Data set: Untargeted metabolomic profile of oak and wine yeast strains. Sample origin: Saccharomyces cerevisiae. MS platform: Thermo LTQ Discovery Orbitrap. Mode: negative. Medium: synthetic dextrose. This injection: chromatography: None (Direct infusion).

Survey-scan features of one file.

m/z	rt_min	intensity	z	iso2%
163.796	0.04	1.5e5	-	-
655.007	0.05	3.6e5	-	-
654.638	0.05	1.2e5	-	-
655.535	0.06	4.7e5	-	-
419.526	0.06	3.3e4	-	-
654.927	0.06	2.3e5	-	-
96.960	0.07	2.0e6	-	-
656.111	0.07	3.4e4	-	-
655.564	0.08	1.5e5	-	-
163.877	0.08	9.5e4	-	-
72.831	0.08	7.2e4	-	-
72.823	0.08	4.8e4	-	-
259.022	0.08	4.7e4	-	-
72.818	0.08	4.7e4	-	-
72.827	0.08	4.0e4	-	-
314.864	0.09	1.5e5	-	-
677.497	0.09	5.9e4	-	-
194.946	0.09	4.2e4	-	-
72.808	0.10	6.7e4	-	-
72.809	0.10	6.5e4	-	-
281.968	0.10	4.0e4	-	-
330.851	0.11	3.3e5	-	-
102.056	0.11	1.1e5	-	-
332.847	0.11	5.5e4	-	-
357.196	0.11	2.8e4	-	-
326.579	0.12	2.1e5	-	-
234.883	0.12	1.0e5	-	-
339.200	0.12	1.0e5	-	-
466.773	0.12	9.7e4	-	-
163.778	0.12	8.5e4	-	-
428.818	0.12	5.6e4	-	-
292.895	0.12	5.5e4	-	-
199.170	0.12	4.2e4	-	-
72.757	0.12	4.2e4	-	-
72.726	0.12	3.1e4	-	-
98.956	0.13	5.1e5	-	-
326.563	0.13	6.2e4	-	-
72.759	0.13	4.3e4	-	-
163.617	0.13	3.6e4	-	-
96.961	0.14	1.2e7	-	-
